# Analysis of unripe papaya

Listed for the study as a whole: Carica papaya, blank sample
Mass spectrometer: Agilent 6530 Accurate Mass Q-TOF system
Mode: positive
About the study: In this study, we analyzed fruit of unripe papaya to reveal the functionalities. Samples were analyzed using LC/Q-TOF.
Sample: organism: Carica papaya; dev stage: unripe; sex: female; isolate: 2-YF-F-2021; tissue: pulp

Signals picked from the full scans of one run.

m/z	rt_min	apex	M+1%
172.097	37.67	2.0e3	-
622.268	37.67	1.8e3	-
762.215	37.69	1.5e3	-
340.380	37.71	2.7e3	31
634.464	37.73	1.5e3	-
605.126	37.77	1.4e3	-
656.512	37.79	2.4e3	45
433.329	37.79	2.4e3	-
340.379	37.80	2.9e3	-
605.447	37.81	1.4e3	-
604.786	37.81	2.2e3	22
171.148	37.82	2.2e3	-
762.216	37.84	1.7e3	-
605.120	37.84	2.0e3	-
427.372	37.84	3.0e3	-
629.375	37.87	1.4e3	-
572.432	37.90	1.5e3	-
628.500	37.90	1.5e3	-
369.423	37.92	2.9e3	-
658.519	37.92	1.9e3	51
605.439	37.93	1.8e3	-
172.096	37.93	2.1e3	-
279.158	37.94	2.1e3	-
340.393	37.94	2.9e3	30
172.101	37.96	1.6e3	-
433.336	37.96	1.5e3	-
163.131	37.97	2.7e3	-
572.428	37.97	1.7e3	-
656.512	37.98	1.4e3	-
420.317	37.99	5.1e3	-
604.457	37.99	2.4e3	-
684.198	37.99	1.7e3	-
369.425	37.99	3.2e3	-
629.392	37.99	1.8e3	-
364.254	37.99	2.2e3	-
239.128	38.01	4.6e3	-
179.069	38.01	1.4e3	-
572.433	38.04	1.7e3	-
312.359	38.04	1.5e3	-
670.549	38.04	1.5e3	-
616.458	38.04	1.4e3	-
244.189	38.05	2.2e3	-
392.288	38.06	2.4e3	-
172.097	38.06	2.2e3	-
163.132	38.08	1.7e3	-
544.453	38.09	1.8e3	-
756.632	38.09	1.5e3	-
444.389	38.10	2.0e3	-
628.503	38.10	1.6e3	-
433.329	38.10	3.1e3	-
699.583	38.10	1.7e3	-
712.598	38.11	2.8e3	52
360.318	38.11	1.5e3	-
366.372	38.11	1.4e3	-
628.375	38.11	3.7e3	48
663.457	38.12	1.5e3	-
312.354	38.12	1.4e3	-
341.302	38.13	2.0e3	-
489.395	38.13	1.8e3	-
784.658	38.13	1.4e3	-
516.420	38.13	1.4e3	-
742.613	38.15	2.2e3	-
616.460	38.15	1.6e3	-
516.423	38.15	1.4e3	-
783.656	38.15	2.4e3	-
444.392	38.16	1.6e3	-
497.387	38.16	1.4e3	-
444.386	38.18	1.7e3	-
700.556	38.18	1.4e3	-
604.786	38.18	1.4e3	-
130.050	38.19	1.5e3	-
279.160	38.20	1.6e3	-
444.391	38.22	1.6e3	-
663.459	38.23	1.6e3	51
605.116	38.24	1.7e3	-
172.097	38.26	2.0e3	-
604.451	38.26	2.0e3	-
513.387	38.28	1.8e3	51
674.480	38.28	1.5e3	-
699.572	38.29	1.8e3	-
497.381	38.29	1.7e3	-
513.382	38.31	1.4e3	68
427.372	38.32	3.1e3	-
444.393	38.32	1.5e3	-
672.535	38.33	2.1e3	-
629.381	38.33	2.0e3	-
172.099	38.35	1.9e3	-
663.464	38.35	1.4e3	-
371.099	38.36	1.5e3	-
491.372	38.37	1.8e3	50
660.518	38.38	2.3e3	-
699.568	38.40	1.6e3	-
193.142	38.40	1.4e3	-
777.228	38.40	5.0e3	77
605.117	38.40	1.9e3	-
572.430	38.41	1.6e3	-
364.254	38.43	1.6e3	-
279.157	38.43	2.0e3	-
469.362	38.47	1.4e3	59
663.467	38.47	1.4e3	46
226.178	38.47	2.0e3	-
172.095	38.48	1.8e3	-
699.576	38.48	1.7e3	-
427.368	38.49	2.4e3	43
444.387	38.49	1.4e3	-
663.457	38.50	1.4e3	-
605.443	38.50	1.5e3	-
343.281	38.52	4.3e3	29
340.389	38.56	2.6e3	-
712.594	38.57	1.6e3	-
629.375	38.57	1.6e3	-
115.085	38.58	2.6e3	-
392.286	38.58	2.4e3	-
851.245	38.58	4.6e3	-
130.158	38.58	2.2e3	-
605.442	38.58	1.5e3	-
604.452	38.60	1.5e3	-
781.577	38.60	1.4e3	-
336.323	38.60	3.0e3	-
572.427	38.60	1.5e3	-
853.243	38.61	2.3e3	57
447.347	38.61	1.5e3	39
363.251	38.62	1.8e3	-
279.161	38.63	1.8e3	-
433.330	38.64	1.5e3	-
853.255	38.64	2.2e3	-
572.435	38.64	1.4e3	-
449.331	38.65	1.5e3	-
279.157	38.66	2.1e3	-
427.373	38.67	2.9e3	-
853.244	38.67	2.1e3	62
444.391	38.67	1.4e3	-
605.112	38.68	1.4e3	117
794.577	38.68	2.1e3	-
684.197	38.70	1.6e3	-
155.151	38.70	1.5e3	-
226.179	38.72	2.2e3	-
604.451	38.72	1.9e3	-
312.359	38.72	1.6e3	-
284.295	38.75	2.0e3	-
640.582	38.76	3.6e3	-
684.566	38.76	1.6e3	-
572.423	38.77	1.7e3	-
163.128	38.78	2.4e3	-
605.116	38.79	1.6e3	-
444.391	38.79	1.5e3	-
112.086	38.79	1.6e3	-
494.561	38.80	1.9e3	38
572.423	38.82	1.8e3	-
641.584	38.82	1.8e3	-
781.578	38.82	1.5e3	-
684.566	38.83	1.7e3	-
659.522	38.85	2.1e3	-
130.050	38.86	1.6e3	-
689.500	38.87	2.0e3	-
427.308	38.87	1.5e3	-
663.462	38.87	1.5e3	-
172.095	38.88	1.7e3	-
688.496	38.89	4.3e3	-
172.099	38.90	2.0e3	-
433.328	38.90	1.7e3	-
781.575	38.91	1.5e3	-
172.097	38.92	2.0e3	-
629.382	38.94	1.7e3	-
444.392	38.95	1.6e3	-
762.214	38.95	1.7e3	-
700.564	38.96	1.4e3	-
230.244	38.99	1.5e3	-
228.195	39.00	2.4e3	-
663.455	39.04	1.4e3	-
449.331	39.04	1.5e3	-
610.571	39.05	1.4e3	59
427.372	39.06	3.3e3	43
712.598	39.06	2.2e3	53
656.532	39.06	1.5e3	55
684.566	39.06	1.7e3	-
244.189	39.06	1.4e3	-
226.179	39.11	1.5e3	-
172.096	39.11	2.0e3	-
444.390	39.13	1.5e3	-
955.611	39.15	4.4e3	-
699.584	39.15	1.7e3	-
130.049	39.15	1.6e3	-
684.565	39.16	1.6e3	-
684.196	39.17	1.8e3	-
960.568	39.17	1.4e3	-
956.617	39.18	1.6e3	-
427.373	39.18	3.0e3	-
663.462	39.19	1.6e3	-
975.538	39.20	1.9e3	-
279.157	39.21	2.3e3	-
471.106	39.22	5.3e3	-
340.391	39.22	2.9e3	-
959.566	39.22	2.1e3	51
228.194	39.23	3.1e3	-
663.472	39.24	1.5e3	-
511.412	39.27	1.7e3	46
163.130	39.27	2.5e3	-
616.458	39.27	1.4e3	-
444.397	39.30	1.6e3	-
239.127	39.31	4.5e3	-
193.144	39.34	1.4e3	-
230.246	39.35	1.4e3	-
743.581	39.35	3.2e3	-
427.374	39.35	3.0e3	-
392.285	39.35	2.7e3	-
724.569	39.36	3.8e3	54
684.566	39.37	1.6e3	-
780.538	39.37	1.6e3	-
444.395	39.39	1.8e3	-
130.049	39.39	1.7e3	-
684.559	39.39	1.6e3	-
663.466	39.39	1.5e3	-
502.405	39.39	1.6e3	-
629.373	39.40	1.7e3	-
744.578	39.40	1.5e3	-
764.565	39.41	1.5e3	46
230.245	39.43	1.4e3	-
480.421	39.43	1.5e3	-
377.266	39.44	3.4e3	-
427.372	39.44	2.9e3	-
172.097	39.45	2.0e3	-
436.395	39.46	2.1e3	-
444.394	39.46	1.6e3	40
449.329	39.47	1.5e3	-
279.159	39.48	2.0e3	28
663.457	39.48	1.4e3	-
392.368	39.51	2.0e3	28
724.572	39.51	1.5e3	-
447.346	39.55	1.5e3	-
172.096	39.56	2.2e3	-
679.440	39.56	2.9e3	-
762.213	39.57	2.3e3	-
629.381	39.60	1.7e3	-
777.494	39.61	4.1e3	66
708.473	39.61	3.0e3	61
722.492	39.62	1.6e3	-
730.509	39.65	1.9e3	60
449.328	39.66	1.4e3	-
600.450	39.67	1.4e3	-
244.190	39.69	1.6e3	-
628.375	39.70	3.9e3	47
778.512	39.70	2.0e3	-
452.318	39.70	1.5e3	-
447.345	39.70	1.7e3	-
279.156	39.70	1.9e3	-
444.392	39.71	2.2e3	-
489.394	39.71	1.6e3	40
516.421	39.71	1.5e3	-
699.586	39.72	1.8e3	-
428.377	39.72	1.5e3	-
226.178	39.72	1.9e3	-
670.556	39.72	1.4e3	58
712.599	39.73	3.1e3	45
698.585	39.74	3.4e3	-
420.316	39.75	3.5e3	-
742.592	39.76	1.4e3	72
172.097	39.77	3.0e3	-
312.359	39.77	1.5e3	-
778.501	39.77	1.5e3	-
699.590	39.78	1.7e3	-
629.387	39.79	1.5e3	-
449.328	39.79	1.4e3	35
447.346	39.80	1.5e3	-
130.050	39.80	2.1e3	-
702.225	39.80	1.5e3	-
726.608	39.83	1.7e3	52
663.465	39.83	1.6e3	-
629.380	39.84	2.0e3	-
955.570	39.85	3.7e3	-
948.659	39.85	1.6e3	-
449.334	39.86	1.4e3	-
575.498	39.87	1.5e3	-
313.272	39.87	1.5e3	-
743.588	39.88	1.4e3	-
658.518	39.91	1.4e3	-
936.646	39.93	3.7e3	-
956.573	39.93	2.6e3	-
663.457	39.93	1.6e3	-
702.223	39.94	1.8e3	-
939.594	39.96	4.7e3	51
700.230	39.96	3.1e3	-
743.582	39.96	2.2e3	-
725.576	39.96	1.7e3	-
663.465	39.97	1.5e3	-
726.605	39.98	1.6e3	50
600.448	39.98	2.0e3	-
699.584	39.98	1.5e3	-
742.581	39.99	3.9e3	-
420.316	39.99	3.2e3	-
724.569	39.99	2.8e3	-
701.232	39.99	2.2e3	-
226.179	39.99	1.7e3	-
666.633	39.99	1.7e3	-
658.511	40.02	1.5e3	-
172.099	40.04	1.8e3	-
684.560	40.06	2.2e3	-
452.320	40.06	1.7e3	-
663.461	40.08	1.7e3	-
658.513	40.08	1.5e3	-
172.097	40.08	1.8e3	-
629.375	40.08	1.7e3	-
226.178	40.09	1.5e3	-
163.130	40.10	2.4e3	-
228.194	40.11	2.6e3	-
761.214	40.13	4.0e3	-
600.451	40.16	1.5e3	-
226.180	40.16	1.4e3	-
130.050	40.20	1.7e3	-
568.560	40.25	1.4e3	-
261.146	40.26	3.6e3	-
57.070	40.26	1.9e3	-
121.030	40.26	1.5e3	-
413.263	40.27	3.5e3	-
280.161	40.27	2.4e3	-
450.343	40.27	2.4e3	-
423.329	40.27	1.8e3	-
531.409	40.28	2.2e3	-
430.241	40.28	2.0e3	-
59.060	40.28	2.9e3	-
71.086	40.29	2.9e3	-
436.340	40.31	2.9e3	-
663.462	40.33	1.5e3	-
629.379	40.33	1.4e3	-
684.551	40.36	2.2e3	-
532.411	40.36	1.8e3	-
639.137	40.36	1.4e3	-
171.147	40.37	2.7e3	-
663.465	40.38	1.4e3	-
531.403	40.41	4.8e3	-
961.658	40.43	3.5e3	-
239.130	40.43	2.7e3	-
684.557	40.43	2.2e3	-
315.251	40.44	2.1e3	30
369.428	40.45	2.3e3	-
629.386	40.45	1.7e3	-
172.100	40.45	1.5e3	-
228.194	40.46	2.2e3	-
965.620	40.46	1.6e3	-
763.202	40.47	1.4e3	-
962.660	40.47	1.4e3	-
532.416	40.48	1.4e3	-
465.332	40.48	3.0e3	-
446.407	40.48	2.0e3	-
449.346	40.49	4.1e3	-
422.324	40.49	2.0e3	-
459.421	40.50	3.5e3	-
965.611	40.50	1.9e3	-
472.430	40.51	2.7e3	-
486.431	40.52	4.6e3	-
185.116	40.53	5.2e3	-
226.179	40.53	1.5e3	-
981.583	40.55	2.0e3	-
961.657	40.56	3.4e3	-
228.194	40.56	2.5e3	-
471.398	40.56	1.5e3	-
792.204	40.58	1.6e3	24
315.251	40.60	1.9e3	-
791.870	40.60	1.4e3	48
763.203	40.61	1.4e3	-
420.316	40.61	2.6e3	-
172.097	40.64	2.1e3	-
792.549	40.65	1.6e3	-
171.146	40.68	1.9e3	-
639.141	40.69	1.4e3	73
684.193	40.69	1.6e3	-
171.148	40.70	2.4e3	-
711.490	40.70	1.5e3	-
670.475	40.70	2.9e3	-
712.598	40.72	2.1e3	-
777.201	40.73	1.4e3	-
670.466	40.75	3.2e3	-
712.587	40.75	1.9e3	-
671.472	40.77	1.7e3	-
172.095	40.78	1.6e3	-
703.208	40.79	5.0e3	71
705.208	40.81	1.7e3	-
369.422	40.83	1.5e3	-
449.335	40.84	2.7e3	-
628.374	40.85	3.4e3	-
171.146	40.86	2.0e3	-
369.424	40.89	1.9e3	-
792.205	40.89	1.7e3	-
763.203	40.89	1.6e3	-
422.324	40.89	1.4e3	-
777.871	40.90	1.4e3	-
312.334	40.91	1.5e3	-
792.547	40.92	1.5e3	-
762.525	40.93	1.4e3	110
684.198	40.93	1.5e3	-
698.584	40.97	2.0e3	-
712.600	40.97	1.8e3	-
762.522	40.98	1.7e3	-
763.196	40.99	1.4e3	-
777.533	40.99	2.1e3	-
672.511	40.99	1.7e3	-
791.868	40.99	1.4e3	-
763.204	41.03	1.6e3	-
538.160	41.04	5.3e3	43
956.622	41.05	2.9e3	-
